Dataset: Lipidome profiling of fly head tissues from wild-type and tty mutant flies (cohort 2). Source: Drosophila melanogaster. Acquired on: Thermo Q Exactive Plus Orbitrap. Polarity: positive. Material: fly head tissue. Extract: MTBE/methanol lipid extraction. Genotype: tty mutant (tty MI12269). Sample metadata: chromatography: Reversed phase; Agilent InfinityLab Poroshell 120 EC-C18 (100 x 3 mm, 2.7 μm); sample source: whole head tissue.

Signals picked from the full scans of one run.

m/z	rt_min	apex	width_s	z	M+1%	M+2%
721.520	14.45	1.3e5	9	-	-	-
365.135	14.45	5.3e5	36	-	-	-
360.180	14.46	3.7e5	76	-	-	-
756.633	14.46	2.4e5	12	-	-	-
790.654	14.46	2.4e5	9	-	-	-
605.475	14.46	1.4e5	9	-	-	-
553.509	14.46	1.4e5	12	-	-	-
1186.016	14.47	3.3e5	8	1	80	36
773.273	14.47	2.2e5	11	1	72	-
845.709	14.47	1.7e5	13	-	-	-
803.572	14.47	1.6e5	15	-	-	-
788.516	14.47	1.4e5	28	-	-	-
686.534	14.48	1.7e5	6	-	-	-
552.506	14.49	6.2e5	11	-	-	-
724.608	14.49	1.5e5	13	-	-	-
791.657	14.49	1.4e5	8	-	-	-
670.597	14.49	1.3e5	10	-	-	-
600.520	14.50	6.8e5	10	-	-	-
638.535	14.50	6.0e5	12	-	-	-
588.546	14.50	4.1e5	10	-	-	-
772.273	14.50	3.1e5	11	-	-	-
729.396	14.50	2.3e5	11	-	-	-
750.623	14.50	1.6e5	10	-	-	-
748.584	14.50	1.5e5	6	-	-	-
776.606	14.50	1.5e5	12	-	-	-
596.533	14.51	9.7e5	11	-	-	-
746.325	14.51	9.4e5	12	1	37	-
795.473	14.51	4.6e5	11	1	30	-
684.641	14.51	2.8e5	8	-	-	-
795.609	14.51	1.8e5	10	1	75	-
724.551	14.51	1.5e5	9	-	-	-
859.725	14.51	1.4e5	12	-	-	-
699.514	14.51	8.3e5	12	1	42	-
812.354	14.51	4.0e5	13	1	41	-
698.618	14.51	2.7e5	10	-	-	-
569.513	14.51	2.4e5	9	-	-	-
800.615	14.51	1.9e5	12	1	60	-
366.139	14.51	1.8e5	8	-	-	-
860.729	14.51	1.3e5	11	-	-	-
909.256	14.52	2.9e5	10	-	-	-
589.518	14.52	2.4e5	12	-	-	-
639.537	14.52	2.2e5	11	-	-	-
683.637	14.53	1.2e6	11	-	-	-
654.566	14.53	8.2e5	10	-	-	-
676.550	14.53	2.4e5	9	-	-	-
728.407	14.54	3.2e5	12	-	-	-
643.490	14.54	1.7e5	11	-	-	-
696.649	14.55	8.4e5	12	1	50	-
600.556	14.55	5.1e5	12	-	-	-
788.893	14.55	4.4e5	11	1	61	-
597.536	14.55	2.7e5	8	-	-	-
816.646	14.55	1.8e5	10	-	-	-
651.575	14.55	1.8e5	13	-	-	-
755.434	14.55	1.7e5	12	-	-	-
534.451	14.55	1.7e5	55	-	-	-
906.258	14.56	6.7e5	12	1	82	77
655.570	14.56	4.2e5	11	1	26	-
697.581	14.56	1.9e5	12	-	-	-
460.363	14.56	1.9e5	51	-	-	-
554.426	14.56	1.7e5	45	-	-	-
653.581	14.56	1.6e5	9	-	-	-
667.561	14.56	1.5e5	5	-	-	-
713.492	14.56	1.4e5	12	-	-	-
783.769	14.56	1.4e5	19	-	-	-
647.463	14.57	3.6e5	12	1	40	-
315.122	14.57	2.6e5	48	-	-	-
711.632	14.58	4.5e5	15	1	27	-
635.492	14.58	1.4e5	8	-	-	-
605.512	14.58	1.9e5	14	-	-	-
603.534	14.59	1.3e6	11	1	51	14
614.536	14.59	5.2e5	9	1	42	-
664.551	14.59	2.9e5	13	1	56	-
735.609	14.59	2.8e5	12	-	-	-
725.528	14.59	2.8e5	9	1	33	-
910.255	14.59	1.4e5	11	-	-	-
710.628	14.60	1.1e6	13	-	-	-
658.509	14.60	9.1e5	12	-	-	-
708.649	14.60	6.4e5	11	1	41	-
667.605	14.60	4.9e5	10	-	-	-
650.570	14.60	3.5e5	11	-	-	-
696.578	14.60	3.4e5	10	-	-	-
601.560	14.60	2.4e5	12	-	-	-
622.548	14.60	2.2e5	10	-	-	-
596.597	14.60	2.1e5	10	-	-	-
722.664	14.60	1.9e5	12	-	-	-
784.619	14.60	1.9e5	14	-	-	-
388.211	14.60	1.7e5	24	-	-	-
655.526	14.60	1.5e5	10	-	-	-
598.452	14.60	1.5e5	60	-	-	-
757.637	14.60	1.4e5	11	-	-	-
659.500	14.61	3.9e5	12	1	65	-
591.534	14.62	3.8e5	11	1	45	-
726.622	14.62	2.1e5	16	-	-	-
565.518	14.62	1.6e5	13	-	-	-
520.508	14.62	1.6e5	10	-	-	-
722.629	14.63	7.8e5	10	-	-	-
666.602	14.63	7.6e5	11	-	-	-
384.207	14.63	4.3e5	53	-	-	-
641.580	14.63	2.6e5	7	-	-	-
659.512	14.63	2.1e5	11	1	50	-
668.582	14.63	2.1e5	12	1	46	-
673.480	14.63	1.8e5	9	1	50	-
621.544	14.64	3.8e5	11	-	-	-
722.593	14.64	2.1e5	8	1	48	-
762.627	14.64	2.1e5	11	-	-	-
631.526	14.64	1.3e6	11	1	45	-
734.606	14.64	5.4e5	12	-	-	-
753.642	14.64	2.3e5	10	-	-	-
763.603	14.64	1.3e5	15	-	-	-
478.388	14.66	2.4e5	68	-	-	-
740.414	14.66	2.2e5	11	-	-	-
393.297	14.66	2.1e5	29	-	-	-
739.507	14.66	1.9e5	21	-	-	-
723.631	14.67	3.3e5	11	-	-	-
798.628	14.67	1.9e5	12	-	-	-
711.596	14.67	1.5e5	13	-	-	-
752.639	14.68	4.3e5	14	-	-	-
793.673	14.68	3.3e5	10	-	-	-
782.603	14.68	3.1e5	11	-	-	-
980.277	14.68	2.6e5	12	1	95	-
787.655	14.68	1.5e5	9	-	-	-
739.411	14.69	6.0e5	11	-	-	-
434.311	14.69	2.9e5	53	-	-	-
732.578	14.69	2.1e5	18	-	-	-
710.592	14.70	2.5e5	14	-	-	-
786.633	14.70	2.2e5	18	-	-	-
553.458	14.70	1.2e6	10	1	38	-
702.556	14.70	5.8e5	10	-	-	-
736.644	14.70	4.8e5	16	1	52	-
768.423	14.70	4.4e5	9	1	42	-
797.625	14.70	3.6e5	10	-	-	-
982.275	14.70	2.3e5	10	1	67	-
722.532	14.71	7.8e5	10	1	51	13
645.506	14.71	5.5e5	11	1	41	-
576.534	14.71	5.0e5	9	1	46	-
683.521	14.71	4.5e5	11	1	53	-
406.279	14.71	4.4e5	48	-	-	-
778.654	14.71	4.0e5	13	1	58	-
783.608	14.71	3.0e5	16	-	-	-
618.581	14.71	1.6e5	10	-	-	-
669.542	14.71	1.5e5	11	-	-	-
547.472	14.71	1.4e5	35	-	-	-
792.670	14.72	5.3e5	13	-	-	-
652.586	14.72	4.3e5	12	1	40	-
475.414	14.72	3.8e5	11	1	40	-
672.525	14.72	2.9e5	13	-	-	-
748.644	14.72	1.8e5	11	1	64	-
531.477	14.72	1.4e5	11	-	-	-
657.542	14.73	1.7e5	12	-	-	-
694.597	14.73	1.5e5	10	-	-	-
441.297	14.73	1.3e5	43	-	-	-
784.664	14.75	2.9e5	15	-	-	-
726.566	14.75	2.7e5	10	1	49	-
818.686	14.75	2.0e5	12	1	65	-
599.503	14.75	1.8e5	24	-	-	-
787.640	14.75	1.7e5	24	-	-	-
616.578	14.75	1.6e5	11	-	-	-
671.521	14.76	6.5e5	12	-	-	-
622.576	14.76	5.0e5	10	1	47	-
579.534	14.76	4.3e5	10	1	39	-
620.530	14.76	2.8e5	9	-	-	-
327.008	14.77	1.3e5	42	-	-	-
984.798	14.77	1.3e5	10	-	-	-
605.550	14.78	5.1e5	9	1	42	-
841.389	14.78	2.0e5	13	-	-	-
766.654	14.78	1.7e5	24	-	-	-
698.629	14.78	1.4e5	10	-	-	-
628.551	14.79	6.8e5	11	-	-	-
619.527	14.79	6.7e5	10	-	-	-
756.438	14.79	4.8e5	11	-	-	-
341.304	14.79	2.7e5	24	-	-	-
377.320	14.79	2.7e5	16	-	-	-
573.487	14.79	1.6e5	18	-	-	-
785.667	14.79	1.5e5	15	-	-	-
724.608	14.80	5.8e5	12	-	-	-
761.380	14.80	2.8e5	9	-	-	-
754.655	14.80	2.8e5	19	1	55	-
633.506	14.80	2.0e5	12	-	-	-
736.609	14.80	1.9e5	11	-	-	-
828.648	14.80	1.6e5	11	1	84	-
736.401	14.80	1.3e5	13	-	-	-
714.565	14.80	1.3e5	6	-	-	-
756.425	14.82	1.3e6	11	1	22	-
823.505	14.82	4.3e5	11	1	51	-
726.650	14.82	2.3e5	8	-	-	-
662.531	14.82	1.5e5	9	-	-	-
647.522	14.82	1.4e5	11	-	-	-
627.531	14.82	1.4e5	4	-	-	-
657.575	14.83	3.1e5	6	-	-	-
529.461	14.83	1.6e5	10	-	-	-
776.353	14.83	1.4e5	10	-	-	-
840.385	14.85	5.6e5	12	-	-	-
381.298	14.85	1.4e5	25	-	-	-
642.566	14.86	7.4e5	11	1	42	-
750.623	14.86	4.2e5	13	-	-	-
740.666	14.86	2.0e5	7	-	-	-
628.587	14.86	1.6e5	12	-	-	-
697.537	14.87	5.1e5	12	1	50	-
675.495	14.87	3.8e5	10	1	52	-
725.612	14.87	2.8e5	10	-	-	-
702.566	14.87	1.9e5	12	-	-	-
811.721	14.87	1.3e5	13	-	-	-
704.581	14.89	3.4e5	11	1	50	-
768.446	14.89	2.4e5	11	-	-	-
548.539	14.89	1.9e5	10	1	38	-
598.576	14.89	1.8e5	11	-	-	-
701.510	14.90	1.7e5	10	-	-	-
679.430	14.91	2.2e5	11	-	-	-
671.558	14.91	1.7e5	10	-	-	-
659.557	14.91	1.3e5	8	-	-	-
780.670	14.92	7.3e5	17	1	55	-
624.592	14.92	7.2e5	10	-	-	-
767.442	14.92	6.0e5	16	-	-	-
785.625	14.92	3.0e5	31	-	-	-
814.660	14.92	2.6e5	18	-	-	-
751.627	14.92	2.5e5	11	-	-	-
712.645	14.92	1.5e5	10	-	-	-
729.585	14.92	1.3e5	8	-	-	-
750.660	14.94	7.5e5	11	1	45	-
684.614	14.94	4.9e5	4	-	-	-
768.670	14.94	1.8e5	12	-	-	-
393.314	14.94	1.8e5	12	-	-	-
629.547	14.95	3.6e5	9	1	42	-
728.581	14.95	1.9e5	9	-	-	-
811.641	14.96	2.9e5	11	1	45	-
689.511	14.96	1.4e5	8	-	-	-
718.597	14.96	7.5e5	11	1	51	-
806.686	14.96	6.3e5	15	-	-	-
820.701	14.96	5.0e5	11	1	60	-
776.675	14.96	4.2e5	12	-	-	-
796.455	14.96	3.4e5	9	1	41	-
685.617	14.96	2.7e5	6	-	-	-
825.656	14.96	2.6e5	10	1	49	-
677.511	14.96	2.6e5	7	-	-	-
607.566	14.96	2.2e5	15	-	-	-
723.552	14.96	2.0e5	11	1	55	-
739.627	14.96	1.8e5	10	-	-	-
708.602	14.97	5.0e5	5	-	-	-
625.595	14.97	2.9e5	10	-	-	-
794.686	14.97	2.8e5	22	1	58	-
432.885	14.97	1.6e5	43	-	-	-
812.696	14.97	1.4e5	11	-	-	-
711.552	14.98	1.2e6	9	1	55	12
727.663	14.99	7.5e5	9	1	26	-
738.624	14.99	3.7e5	13	-	-	-
807.689	14.99	3.6e5	16	-	-	-
843.704	14.99	1.3e5	9	1	59	-
899.756	15.00	1.5e5	12	-	-	-
430.888	15.01	2.1e5	31	-	-	-
715.526	15.01	2.0e5	8	-	-	-
764.675	15.02	1.1e6	14	1	62	-
797.784	15.02	8.9e5	18	-	-	-
710.629	15.02	7.9e5	5	-	-	-
802.387	15.02	5.7e5	9	-	-	-
813.657	15.02	4.5e5	21	-	-	-
703.526	15.02	4.5e5	10	-	-	-
642.603	15.02	3.5e5	10	1	51	-
838.748	15.02	2.8e5	10	-	-	-
833.705	15.02	1.5e5	18	-	-	-
788.406	15.02	2.0e5	11	1	79	-
869.420	15.02	1.7e5	10	-	-	-
740.676	15.04	1.3e6	17	1	45	-
798.787	15.04	5.2e5	18	-	-	-
754.681	15.04	3.0e5	8	-	-	-
832.701	15.04	2.9e5	15	-	-	-
852.540	15.04	2.6e5	8	-	-	-
777.679	15.04	2.6e5	12	-	-	-
803.390	15.04	2.5e5	9	-	-	-
840.675	15.04	2.2e5	18	-	-	-
458.420	15.05	5.2e5	43	-	-	-
868.416	15.05	4.1e5	10	-	-	-
782.686	15.05	3.5e5	11	1	63	-
737.568	15.05	3.3e5	9	1	55	-
668.618	15.05	3.0e5	10	-	-	-
785.459	15.05	2.6e5	8	-	-	-
704.531	15.05	2.3e5	7	-	-	-
594.943	15.05	1.8e5	63	-	-	-
839.751	15.05	1.6e5	9	-	-	-
698.629	15.05	1.3e5	6	1	71	-
676.556	15.07	4.6e5	8	1	25	-
851.537	15.07	4.3e5	10	-	-	-
600.592	15.07	1.8e5	9	1	48	-
727.574	15.07	1.5e5	6	-	-	-
784.457	15.09	9.1e5	10	-	-	-
809.705	15.09	6.0e5	23	-	-	-
822.717	15.09	3.7e5	19	-	-	-
730.596	15.09	2.7e5	8	1	49	-
769.556	15.09	2.4e5	10	1	50	-
742.682	15.09	1.8e5	12	-	-	-
725.568	15.09	1.3e6	9	1	57	-
752.639	15.09	1.1e6	11	1	39	-
675.553	15.09	1.1e6	9	-	-	-
834.717	15.09	9.1e5	17	-	-	-
736.645	15.09	9.1e5	5	-	-	-
790.690	15.09	7.4e5	13	1	58	-
778.655	15.09	6.1e5	12	1	50	-
768.697	15.09	5.4e5	7	-	-	-
506.420	15.09	3.8e5	73	-	-	-
748.608	15.09	2.6e5	7	-	-	-
842.691	15.09	2.0e5	13	-	-	-
669.622	15.09	1.6e5	10	-	-	-
878.780	15.09	1.5e5	22	-	-	-
591.946	15.09	1.4e5	47	-	-	-
802.691	15.09	1.4e5	10	-	-	-
377.320	15.09	1.3e5	11	-	-	-
626.608	15.11	1.9e5	10	-	-	-
783.609	15.11	1.9e5	7	-	-	-
566.912	15.11	1.4e5	57	-	-	-
796.573	15.12	1.3e5	10	-	-	-
808.702	15.14	1.1e6	23	-	-	-
729.542	15.14	5.3e5	8	1	40	-
758.628	15.14	4.3e5	9	1	52	-
804.671	15.14	3.4e5	17	-	-	-
823.720	15.14	2.4e5	21	-	-	-
795.571	15.15	2.9e5	8	-	-	-
839.672	15.15	2.6e5	19	-	-	-
751.584	15.15	2.6e5	8	1	50	-
749.648	15.15	1.8e5	6	-	-	-
848.732	15.15	1.7e5	24	-	-	-
652.623	15.15	1.6e5	13	-	-	-
824.487	15.15	1.3e5	10	-	-	-
795.474	15.15	3.6e5	9	1	38	-
747.632	15.16	9.4e5	10	-	-	-
819.530	15.16	8.4e5	10	1	45	-
835.720	15.16	5.1e5	15	-	-	-
699.621	15.16	4.8e5	6	1	13	-
841.688	15.16	3.8e5	16	-	-	-
860.732	15.16	3.3e5	13	-	-	-
749.547	15.16	2.8e5	8	-	-	-
717.542	15.16	2.4e5	5	-	-	-
796.701	15.16	1.8e5	11	-	-	-
809.624	15.16	1.4e5	7	-	-	-
712.645	15.17	1.3e6	3	1	53	-
762.660	15.17	3.4e5	7	-	-	-
740.587	15.19	1.2e6	10	1	27	-
745.594	15.19	9.2e5	9	1	23	-
757.700	15.19	2.9e5	7	-	-	-
774.624	15.19	2.0e5	12	-	-	-
815.673	15.19	1.7e5	10	-	-	-
507.423	15.19	1.6e5	20	-	-	-
799.792	15.19	1.4e5	7	-	-	-
714.651	15.20	2.0e5	5	-	-	-
783.570	15.20	1.7e5	9	-	-	-
798.638	15.20	1.4e5	10	-	-	-
814.670	15.21	1.4e5	9	-	-	-
705.543	15.21	5.3e5	8	1	43	-
771.571	15.21	3.8e5	8	1	47	-
810.716	15.21	2.8e5	9	1	62	-
783.715	15.21	2.1e5	6	-	-	-
743.557	15.21	2.0e5	7	-	-	-
774.732	15.21	1.8e5	8	-	-	-
1099.614	15.21	1.7e5	6	-	-	-
738.660	15.22	1.0e6	4	-	-	-
439.377	15.22	9.7e5	9	-	-	-
861.736	15.22	2.6e5	10	-	-	-
867.704	15.22	1.9e5	9	-	-	-
830.685	15.22	1.8e5	6	-	-	-
906.811	15.22	1.7e5	16	-	-	-
866.779	15.22	1.7e5	11	-	-	-
798.590	15.24	2.5e5	10	-	-	-
927.787	15.24	2.3e5	11	1	72	-
816.452	15.24	1.7e5	6	-	-	-
756.697	15.25	1.2e6	10	-	-	-
770.713	15.25	1.1e6	13	-	-	-
837.736	15.25	7.2e5	17	-	-	-
765.599	15.25	6.8e5	8	-	-	-
772.644	15.25	5.7e5	8	-	-	-
440.381	15.25	3.5e5	7	-	-	-
812.501	15.25	2.7e5	9	-	-	-
831.725	15.25	2.6e5	11	-	-	-
492.404	15.25	2.0e5	54	-	-	-
792.669	15.25	1.6e5	12	-	-	-
445.277	15.25	1.5e5	19	-	-	-
693.602	15.26	1.5e5	10	-	-	-
892.795	15.27	1.7e5	21	1	71	-
836.733	15.28	1.1e6	18	-	-	-
815.448	15.28	1.1e6	10	-	-	-
819.725	15.28	9.4e5	15	-	-	-
465.393	15.28	7.3e5	11	-	-	-
739.663	15.28	7.1e5	7	-	-	-
731.557	15.28	6.7e5	9	1	49	16
797.586	15.28	4.6e5	7	-	-	-
830.722	15.28	4.5e5	12	-	-	-
773.646	15.28	3.3e5	8	-	-	-
851.751	15.28	2.8e5	13	-	-	-
805.673	15.28	2.4e5	12	-	-	-
380.279	15.28	2.0e5	5	-	-	-
766.654	15.28	1.7e5	19	-	-	-
809.731	15.28	1.6e5	4	-	-	-
548.467	15.28	1.5e5	17	-	-	-
776.638	15.28	2.7e5	10	-	-	-
771.716	15.28	2.0e5	14	-	-	-
755.606	15.28	1.3e5	7	-	-	-
764.676	15.29	1.2e6	4	1	75	-
766.602	15.29	3.1e5	10	-	-	-
788.665	15.29	2.4e5	6	-	-	-
862.748	15.30	6.9e5	13	-	-	-
431.262	15.30	2.1e5	56	-	-	-
785.587	15.30	1.8e5	7	-	-	-
811.482	15.31	3.5e5	7	-	-	-
